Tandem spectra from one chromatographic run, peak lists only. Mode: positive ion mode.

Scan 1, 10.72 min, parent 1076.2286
(87.044, 7%);(148.952, 4%);(235.738, 3%);(803.213, 4%)
(823.563, 3%);(1047.667, 3%);(1052.723, 5%);(1053.232, 9%)
(1056.712, 3%);(1073.253, 13%);(1073.623, 3%);(1073.762, 19%)
(1074.250, 15%);(1076.229, 100%)

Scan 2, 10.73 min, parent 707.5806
(117.090, 9%);(247.826, 9%);(305.871, 10%);(365.135, 100%)
(366.139, 11%);(409.267, 11%);(641.514, 13%);(679.462, 10%)
(704.489, 15%);(704.838, 12%);(705.168, 17%);(705.471, 18%)
(705.798, 24%);(707.581, 73%)

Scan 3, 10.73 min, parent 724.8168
(87.045, 10%);(117.090, 7%);(258.165, 5%);(283.261, 5%)
(685.442, 31%);(686.443, 11%);(687.460, 6%);(706.152, 6%)
(721.509, 9%);(721.643, 14%);(722.515, 10%);(722.631, 5%)
(723.161, 18%);(724.816, 100%)

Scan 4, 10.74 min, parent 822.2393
(87.046, 34%);(117.086, 18%);(233.173, 27%);(706.816, 18%)
(751.573, 18%);(802.891, 77%);(803.227, 56%);(803.566, 57%)
(803.900, 26%);(818.601, 44%);(819.545, 24%);(819.915, 75%)
(820.231, 61%);(820.562, 100%)

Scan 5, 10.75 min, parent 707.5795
(87.043, 7%);(117.091, 8%);(365.135, 100%);(366.134, 29%)
(389.253, 10%);(409.277, 7%);(641.528, 13%);(679.465, 10%)
(704.490, 19%);(704.836, 7%);(705.487, 14%);(705.574, 7%)
(705.799, 13%);(707.582, 71%)

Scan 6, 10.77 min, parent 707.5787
(87.043, 13%);(117.092, 12%);(305.876, 12%);(344.903, 12%)
(365.137, 100%);(366.141, 46%);(641.501, 13%);(704.469, 14%)
(704.833, 12%);(705.171, 13%);(705.453, 19%);(705.525, 11%)
(705.809, 21%);(707.583, 100%)

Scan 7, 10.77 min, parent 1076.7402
(81.031, 5%);(87.043, 7%);(200.129, 5%);(337.105, 5%)
(391.263, 4%);(1052.727, 5%);(1053.238, 4%);(1073.257, 20%)
(1073.689, 4%);(1073.749, 24%);(1074.179, 4%);(1074.262, 14%)
(1074.770, 9%);(1076.734, 100%)

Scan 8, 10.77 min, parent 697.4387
(101.070, 20%);(117.092, 44%);(233.072, 48%);(337.104, 43%)
(417.249, 22%);(429.781, 21%);(629.455, 100%);(630.457, 54%)
(675.905, 21%);(695.235, 33%);(695.490, 22%);(695.569, 49%)
(695.743, 37%);(697.442, 95%)

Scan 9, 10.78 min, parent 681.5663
(337.066, 4%);(337.106, 42%);(338.106, 7%);(365.136, 71%)
(366.139, 15%);(367.144, 4%);(551.327, 3%);(607.393, 3%)
(663.451, 3%);(678.405, 4%);(679.413, 4%);(679.472, 4%)
(681.565, 100%)

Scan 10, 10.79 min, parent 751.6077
(643.424, 3%);(670.473, 4%);(725.114, 6%);(725.154, 3%)
(725.495, 9%);(725.833, 9%);(726.174, 5%);(726.509, 6%)
(727.191, 4%);(748.182, 3%);(748.517, 6%);(749.495, 5%)
(749.570, 4%);(751.607, 100%)

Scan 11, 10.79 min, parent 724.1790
(87.044, 38%);(244.165, 13%);(267.173, 13%);(283.266, 58%)
(284.266, 14%);(325.222, 22%);(685.434, 100%);(686.448, 24%)
(720.634, 22%);(721.511, 30%);(721.638, 28%);(721.839, 16%)
(722.514, 17%);(724.180, 65%)

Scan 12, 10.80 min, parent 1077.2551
(87.045, 17%);(802.885, 5%);(989.681, 4%);(1052.730, 7%)
(1053.234, 4%);(1073.232, 8%);(1073.750, 12%);(1074.263, 13%)
(1074.750, 8%);(1075.250, 5%);(1075.724, 100%)

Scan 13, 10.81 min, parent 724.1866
(87.044, 29%);(99.082, 26%);(117.092, 22%);(203.126, 17%)
(215.146, 31%);(283.263, 75%);(409.271, 23%);(438.292, 22%)
(505.338, 21%);(685.434, 100%);(686.442, 44%);(720.629, 40%)
(721.502, 24%);(721.647, 26%)

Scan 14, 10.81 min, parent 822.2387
(87.044, 14%);(186.124, 6%);(215.146, 6%);(496.324, 9%)
(802.884, 17%);(803.221, 14%);(803.555, 13%);(818.597, 12%)
(818.916, 7%);(819.589, 8%);(819.914, 11%);(820.235, 17%)
(820.576, 41%);(822.234, 100%)

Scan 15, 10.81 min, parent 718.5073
(81.033, 24%);(87.042, 47%);(117.089, 47%);(175.131, 25%)
(233.169, 17%);(283.263, 100%);(284.267, 31%);(336.974, 17%)
(389.262, 28%);(447.288, 28%);(715.487, 21%);(715.605, 25%)
(715.817, 27%);(716.157, 32%)

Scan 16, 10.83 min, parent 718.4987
(87.044, 36%);(117.088, 33%);(175.136, 24%);(267.178, 21%)
(283.263, 100%);(284.271, 28%);(337.106, 28%);(409.272, 18%)
(438.289, 35%);(447.293, 28%);(467.311, 18%);(621.420, 24%)
(715.590, 20%);(716.553, 28%)

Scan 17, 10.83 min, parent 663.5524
(90.978, 9%);(101.068, 9%);(117.073, 9%);(232.901, 10%)
(536.141, 12%);(596.987, 8%);(621.276, 10%);(652.454, 13%)
(659.750, 8%);(661.455, 28%);(661.526, 8%);(661.783, 23%)
(661.933, 13%);(663.555, 100%)

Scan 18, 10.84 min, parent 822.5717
(87.045, 5%);(554.380, 7%);(795.539, 7%);(802.893, 16%)
(803.225, 12%);(803.890, 6%);(818.925, 5%);(819.593, 7%)
(819.904, 13%);(820.232, 7%);(820.557, 20%);(820.905, 15%)
(821.047, 6%);(822.571, 100%)

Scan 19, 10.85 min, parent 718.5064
(117.089, 51%);(157.121, 30%);(166.127, 26%);(175.135, 32%)
(215.144, 38%);(244.164, 24%);(247.832, 23%);(283.265, 100%)
(284.267, 28%);(305.871, 29%);(313.204, 28%);(563.374, 29%)
(715.474, 35%);(716.570, 36%)

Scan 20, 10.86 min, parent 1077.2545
(117.083, 3%);(337.100, 3%);(737.515, 2%);(803.572, 3%)
(865.394, 3%);(1027.733, 3%);(1073.249, 10%);(1073.749, 8%)
(1074.104, 2%);(1074.257, 8%);(1074.769, 7%);(1075.276, 6%)
(1075.729, 20%);(1077.250, 100%)

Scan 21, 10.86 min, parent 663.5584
(101.070, 7%);(147.112, 6%);(203.131, 8%);(287.186, 8%)
(311.298, 8%);(383.143, 7%);(551.332, 8%);(660.458, 6%)
(661.444, 37%);(661.524, 6%);(661.649, 9%);(661.785, 26%)
(661.942, 6%);(663.555, 100%)

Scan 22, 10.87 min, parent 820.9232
(99.078, 35%);(117.089, 29%);(186.125, 28%);(229.144, 29%)
(380.246, 34%);(496.834, 29%);(505.351, 28%);(746.877, 28%)
(802.895, 53%);(803.226, 28%);(817.061, 38%);(818.081, 33%)
(818.926, 35%);(820.924, 100%)

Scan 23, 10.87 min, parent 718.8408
(81.031, 40%);(99.082, 25%);(115.076, 24%);(117.090, 53%)
(186.123, 26%);(233.174, 55%);(283.263, 100%);(363.924, 33%)
(389.258, 41%);(409.265, 41%);(467.309, 23%);(496.330, 25%)
(524.348, 28%);(715.479, 28%)

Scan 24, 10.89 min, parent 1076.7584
(87.044, 4%);(563.375, 3%);(737.482, 4%);(853.597, 4%)
(854.594, 3%);(965.776, 4%);(1053.222, 3%);(1054.285, 2%)
(1073.270, 3%);(1073.612, 3%);(1073.756, 7%);(1074.261, 10%)
(1074.774, 12%);(1076.748, 100%)

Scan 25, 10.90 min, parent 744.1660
(87.044, 43%);(200.135, 18%);(203.127, 24%);(295.858, 21%)
(676.592, 18%);(725.496, 35%);(725.826, 59%);(726.164, 30%)
(726.503, 18%);(740.601, 40%);(741.608, 36%);(742.519, 26%)
(742.614, 18%);(744.166, 100%)

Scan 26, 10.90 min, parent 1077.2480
(186.124, 4%);(293.182, 3%);(389.241, 3%);(737.496, 3%)
(795.535, 4%);(853.577, 4%);(951.649, 3%);(1053.218, 4%)
(1073.764, 3%);(1074.255, 10%);(1074.769, 7%);(1075.276, 7%)
(1075.733, 13%);(1077.250, 100%)

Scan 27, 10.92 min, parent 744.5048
(87.044, 16%);(309.279, 21%);(313.203, 9%);(676.585, 9%)
(725.495, 27%);(725.838, 23%);(726.162, 19%);(726.449, 9%)
(726.498, 11%);(740.606, 17%);(742.506, 25%);(742.847, 29%)
(742.921, 10%);(744.500, 100%)

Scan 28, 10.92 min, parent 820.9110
(87.043, 31%);(99.080, 35%);(101.096, 25%);(175.132, 25%)
(447.294, 26%);(467.297, 26%);(496.336, 52%);(505.334, 36%)
(679.464, 43%);(737.502, 32%);(795.551, 47%);(817.091, 29%)
(818.558, 37%);(820.918, 100%)

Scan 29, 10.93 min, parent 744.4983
(87.043, 9%);(200.124, 5%);(203.125, 5%);(365.143, 7%)
(609.485, 5%);(725.502, 17%);(725.832, 21%);(726.161, 8%)
(741.619, 8%);(741.987, 7%);(742.521, 13%);(742.624, 9%)
(742.838, 19%);(744.500, 100%)

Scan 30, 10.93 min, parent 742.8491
(87.044, 100%);(117.094, 29%);(200.121, 36%);(287.184, 24%)
(317.216, 29%);(337.102, 24%);(461.361, 24%);(725.496, 56%)
(739.521, 34%);(739.610, 86%);(740.155, 28%);(740.484, 26%)
(740.616, 81%);(742.838, 55%)

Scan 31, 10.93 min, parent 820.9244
(81.032, 44%);(101.096, 33%);(157.126, 38%);(409.270, 42%)
(496.845, 37%);(615.577, 39%);(737.496, 45%);(791.549, 34%)
(795.546, 36%);(803.222, 44%);(813.939, 35%);(818.582, 39%)
(819.295, 39%);(820.916, 100%)

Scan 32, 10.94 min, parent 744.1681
(81.031, 7%);(87.042, 7%);(337.103, 8%);(353.899, 8%)
(374.249, 7%);(725.497, 23%);(725.838, 31%);(726.178, 10%)
(726.496, 7%);(740.603, 18%);(741.542, 13%);(741.608, 13%)
(742.520, 28%);(744.164, 100%)

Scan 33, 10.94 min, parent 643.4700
(89.058, 19%);(117.093, 15%);(156.097, 11%);(156.882, 9%)
(233.075, 60%);(283.266, 19%);(310.325, 10%);(337.103, 19%)
(400.756, 10%);(640.414, 67%);(640.917, 100%);(641.426, 29%)
(641.939, 26%);(643.473, 87%)

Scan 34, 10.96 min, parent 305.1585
(91.053, 3%);(113.055, 3%);(160.117, 2%);(169.084, 2%)
(185.007, 3%);(201.020, 2%);(212.234, 5%);(223.137, 4%)
(262.143, 3%);(303.138, 3%);(303.170, 3%);(305.158, 100%)

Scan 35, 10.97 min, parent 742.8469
(87.044, 85%);(145.085, 22%);(229.145, 42%);(296.197, 22%)
(317.205, 40%);(725.505, 30%);(726.170, 25%);(728.838, 23%)
(739.618, 83%);(740.526, 23%);(740.596, 60%);(740.844, 32%)
(741.194, 22%);(742.844, 100%)

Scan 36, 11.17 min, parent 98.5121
(77.983, 7%);(87.005, 61%);(87.084, 4%);(90.944, 8%)
(91.954, 4%);(95.013, 8%);(96.010, 100%);(97.009, 14%)

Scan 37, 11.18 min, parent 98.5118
(77.999, 6%);(80.973, 4%);(87.004, 100%);(88.002, 4%)
(89.963, 4%);(90.948, 7%);(96.009, 69%);(97.010, 11%)

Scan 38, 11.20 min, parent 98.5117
(78.000, 11%);(86.007, 5%);(87.004, 100%);(89.968, 9%)
(90.946, 14%);(96.009, 79%);(97.011, 28%)

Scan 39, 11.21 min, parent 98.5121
(77.997, 8%);(80.974, 5%);(86.006, 8%);(87.005, 100%)
(88.006, 10%);(90.947, 8%);(96.009, 82%)

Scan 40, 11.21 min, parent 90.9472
(77.999, 11%);(78.997, 12%);(86.954, 13%);(87.003, 80%)
(88.005, 100%);(89.002, 23%);(90.950, 8%)

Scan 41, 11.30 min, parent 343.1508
(105.032, 15%);(136.933, 5%);(163.076, 100%);(164.079, 12%)
(296.872, 5%);(300.882, 9%);(318.892, 7%);(340.821, 8%)

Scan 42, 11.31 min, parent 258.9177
(102.972, 12%);(118.077, 12%);(154.946, 11%);(160.942, 12%)
(175.918, 10%);(178.946, 11%);(230.898, 23%);(234.929, 17%)
(235.084, 11%);(238.941, 11%);(240.908, 16%);(242.917, 20%)
(249.048, 11%);(258.915, 100%)

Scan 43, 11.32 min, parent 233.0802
(105.033, 10%);(170.917, 13%);(179.108, 10%);(181.025, 10%)
(188.927, 16%);(193.930, 34%);(197.011, 21%);(201.929, 11%)
(208.949, 13%);(209.071, 11%);(210.927, 23%);(211.941, 67%)
(227.915, 16%);(233.078, 100%)

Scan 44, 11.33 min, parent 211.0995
(105.031, 41%);(106.036, 8%);(149.060, 100%);(150.064, 8%)
(167.963, 9%);(168.917, 7%);(170.912, 8%);(179.048, 7%)
(180.924, 8%);(187.063, 8%);(193.930, 16%);(198.967, 7%)
(199.051, 7%);(208.991, 7%)

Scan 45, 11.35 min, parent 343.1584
(105.033, 24%);(163.043, 5%);(163.075, 100%);(164.076, 11%)

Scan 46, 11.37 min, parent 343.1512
(105.033, 31%);(163.074, 100%);(164.079, 10%);(300.881, 4%)

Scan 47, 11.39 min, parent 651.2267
(149.062, 11%);(337.065, 10%);(337.103, 100%);(338.118, 24%)
(387.041, 6%);(392.750, 7%);(403.292, 6%);(410.822, 5%)
(546.658, 6%);(563.192, 6%);(572.326, 7%);(590.270, 6%)
(592.741, 7%);(628.024, 6%)

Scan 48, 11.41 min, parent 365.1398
(123.081, 31%);(149.060, 33%);(163.071, 32%);(167.983, 32%)
(177.093, 40%);(189.089, 40%);(207.880, 35%);(243.104, 60%)
(288.880, 35%);(300.849, 100%);(310.885, 33%);(318.909, 47%)
(338.861, 43%);(343.845, 51%)

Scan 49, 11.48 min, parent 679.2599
(163.029, 11%);(173.004, 9%);(337.110, 66%);(338.109, 25%)
(365.133, 100%);(366.063, 10%);(392.671, 9%);(402.781, 9%)
(459.188, 8%);(503.678, 8%);(534.118, 8%);(593.724, 9%)
(640.661, 9%);(657.677, 9%)

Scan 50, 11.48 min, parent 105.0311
(77.034, 12%);(95.049, 13%);(95.950, 6%);(96.051, 5%)
(105.033, 100%)

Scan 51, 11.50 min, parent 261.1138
(180.952, 83%);(183.131, 72%);(189.125, 90%);(200.916, 100%)
(213.977, 55%);(214.929, 86%);(215.024, 93%);(216.980, 76%)
(224.923, 59%);(227.163, 69%);(230.853, 55%);(236.951, 59%)
(239.018, 96%);(257.039, 79%)

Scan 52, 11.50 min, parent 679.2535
(83.087, 14%);(149.094, 10%);(245.929, 9%);(337.106, 76%)
(365.133, 100%);(366.141, 36%);(382.771, 9%);(472.809, 10%)
(473.839, 16%);(612.665, 11%);(620.186, 9%);(627.725, 12%)
(630.569, 10%);(664.683, 11%)

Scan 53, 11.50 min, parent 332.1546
(105.034, 11%);(149.059, 100%);(150.063, 13%)

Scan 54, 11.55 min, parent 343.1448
(105.033, 19%);(149.058, 6%);(163.075, 100%);(164.081, 12%)

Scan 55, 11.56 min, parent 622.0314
(105.038, 12%);(149.055, 8%);(350.787, 8%);(353.944, 8%)
(357.354, 10%);(365.131, 8%);(478.752, 9%);(500.211, 8%)
(503.548, 7%);(521.034, 7%);(526.849, 9%);(564.844, 8%)
(596.664, 11%);(622.031, 100%)

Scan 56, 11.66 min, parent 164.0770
(91.039, 4%);(95.050, 6%);(101.943, 7%);(105.033, 100%)
(106.028, 5%);(118.939, 4%);(123.945, 6%);(139.977, 9%)
(164.078, 19%)

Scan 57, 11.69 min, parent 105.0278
(77.036, 83%);(95.051, 100%)

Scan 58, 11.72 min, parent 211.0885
(105.032, 34%);(149.060, 100%);(150.062, 23%)

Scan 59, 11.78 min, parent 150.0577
(89.056, 7%);(105.033, 100%);(106.037, 12%);(125.024, 8%)
(126.968, 4%)

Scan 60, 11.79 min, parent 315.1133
(105.033, 10%);(149.060, 100%);(150.063, 11%)

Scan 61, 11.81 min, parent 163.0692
(77.040, 14%);(105.033, 100%);(117.048, 9%);(117.960, 15%)
(137.000, 13%);(139.983, 25%)

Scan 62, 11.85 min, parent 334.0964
(149.059, 100%);(150.063, 11%)

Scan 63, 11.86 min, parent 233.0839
(102.970, 18%);(105.038, 18%);(149.063, 28%);(159.107, 19%)
(191.099, 19%);(194.974, 24%);(197.015, 19%);(198.992, 17%)
(209.063, 18%);(210.930, 30%);(211.940, 48%);(215.022, 100%)
(218.071, 28%);(219.977, 17%)

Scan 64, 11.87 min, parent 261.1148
(81.033, 74%);(105.034, 100%);(136.931, 85%);(191.147, 71%)
(236.870, 62%);(238.876, 79%);(238.941, 94%);(247.088, 71%)
(258.915, 91%)

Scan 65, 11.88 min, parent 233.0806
(105.034, 19%);(152.900, 3%);(160.991, 3%);(186.939, 3%)
(200.936, 4%);(209.063, 8%);(209.930, 3%);(210.926, 3%)
(211.940, 8%);(215.026, 12%);(218.070, 7%);(224.949, 3%)
(225.043, 4%);(233.077, 100%)

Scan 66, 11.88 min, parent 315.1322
(105.033, 11%);(149.060, 100%);(150.064, 11%)

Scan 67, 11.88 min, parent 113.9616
(89.943, 8%);(90.917, 3%);(90.947, 50%);(100.941, 7%)
(108.957, 23%);(113.963, 100%)

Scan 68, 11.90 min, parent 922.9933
(149.059, 12%);(247.931, 33%);(299.926, 11%);(321.930, 25%)
(431.946, 11%);(433.941, 13%);(453.947, 15%);(563.968, 14%)
(565.960, 32%);(657.968, 11%);(677.977, 100%);(678.978, 21%)
(789.995, 83%);(790.999, 22%)

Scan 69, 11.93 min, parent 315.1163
(105.034, 11%);(149.059, 100%);(150.062, 15%)

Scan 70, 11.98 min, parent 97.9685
(77.997, 28%);(86.006, 42%);(87.001, 31%);(96.009, 100%)
(97.969, 43%)

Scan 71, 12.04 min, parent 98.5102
(77.997, 14%);(80.975, 11%);(87.005, 69%);(95.009, 12%)
(96.009, 100%);(97.010, 14%)

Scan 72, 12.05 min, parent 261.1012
(136.931, 44%);(159.082, 49%);(214.943, 58%);(219.936, 42%)
(220.964, 40%);(237.923, 44%);(239.238, 100%);(240.887, 65%)

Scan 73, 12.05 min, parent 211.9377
(105.035, 30%);(106.035, 6%);(125.982, 4%);(134.018, 6%)
(149.061, 100%);(150.064, 14%);(150.982, 5%);(193.928, 5%)

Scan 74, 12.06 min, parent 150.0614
(95.050, 22%);(96.054, 6%);(105.034, 91%);(106.037, 21%)
(108.989, 6%);(116.966, 13%);(123.112, 10%);(126.971, 10%)
(128.020, 6%);(132.002, 6%);(144.984, 6%);(146.035, 8%)
(150.063, 100%)

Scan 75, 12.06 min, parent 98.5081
(80.972, 25%);(87.003, 100%);(87.051, 44%);(96.009, 51%)
(97.007, 32%)

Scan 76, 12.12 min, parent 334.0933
(105.035, 9%);(149.060, 100%);(150.064, 14%);(151.065, 4%)

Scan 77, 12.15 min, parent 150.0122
(77.038, 21%);(96.959, 11%);(104.953, 11%);(104.996, 10%)
(105.032, 100%);(106.038, 16%);(122.020, 19%);(124.997, 10%)
(129.038, 16%);(131.055, 11%);(132.004, 50%);(136.034, 11%)
(141.963, 10%);(150.016, 26%)

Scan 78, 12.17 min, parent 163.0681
(105.032, 100%);(136.953, 11%);(159.966, 9%)

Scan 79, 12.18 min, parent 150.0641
(95.049, 8%);(104.991, 10%);(105.033, 96%);(106.036, 12%)
(116.963, 5%);(121.043, 10%);(132.005, 10%);(133.074, 9%)
(139.059, 10%);(150.064, 100%)

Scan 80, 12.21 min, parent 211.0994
(105.033, 57%);(135.120, 4%);(148.086, 4%);(149.059, 100%)
(150.044, 6%);(150.068, 12%);(188.923, 5%);(193.930, 5%)
(204.951, 4%);(205.945, 5%);(206.916, 7%)

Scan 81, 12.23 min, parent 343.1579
(105.034, 22%);(163.075, 100%);(164.077, 16%)

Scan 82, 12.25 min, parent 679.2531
(337.102, 43%);(338.105, 8%);(365.135, 100%);(366.138, 26%)
(367.138, 14%);(394.088, 4%);(410.987, 6%);(461.935, 4%)
(483.479, 4%);(485.088, 4%);(628.949, 4%)

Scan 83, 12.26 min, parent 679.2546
(337.101, 33%);(338.109, 8%);(339.113, 7%);(365.135, 100%)
(366.137, 23%);(564.784, 4%);(602.587, 6%)

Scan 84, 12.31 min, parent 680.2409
(105.030, 5%);(106.039, 5%);(149.061, 9%);(284.038, 5%)
(337.101, 55%);(338.106, 19%);(365.135, 100%);(366.145, 19%)
(367.140, 7%);(375.041, 5%);(391.974, 5%);(484.860, 4%)
(622.812, 5%);(638.009, 4%)

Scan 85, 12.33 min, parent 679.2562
(105.041, 6%);(150.063, 7%);(337.063, 6%);(337.103, 52%)
(338.108, 13%);(356.842, 4%);(365.136, 100%);(366.139, 17%)
(367.138, 4%);(368.450, 4%);(432.774, 4%);(595.589, 4%)
(669.013, 5%)

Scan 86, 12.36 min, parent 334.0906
(149.059, 100%);(150.062, 10%)

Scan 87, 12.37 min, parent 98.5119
(74.953, 11%);(87.003, 48%);(96.010, 100%)

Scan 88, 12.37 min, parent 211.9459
(84.958, 10%);(105.034, 60%);(106.035, 8%);(120.978, 5%)
(131.935, 5%);(149.059, 100%);(150.060, 18%);(162.010, 6%)
(185.026, 4%);(194.123, 5%);(200.013, 5%);(211.946, 15%)

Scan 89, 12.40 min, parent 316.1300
(105.033, 11%);(149.059, 100%);(150.062, 11%)

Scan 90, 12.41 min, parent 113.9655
(90.946, 48%);(100.944, 14%);(102.945, 4%);(106.960, 4%)
(108.959, 16%);(113.963, 100%)

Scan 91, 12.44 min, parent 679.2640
(149.062, 4%);(337.105, 40%);(338.104, 9%);(365.135, 100%)
(366.138, 27%);(367.142, 5%);(610.295, 4%);(657.150, 4%)

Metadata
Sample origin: Homo sapiens
Instrument: maXis
Material: feces
Project: Danone fermentation study
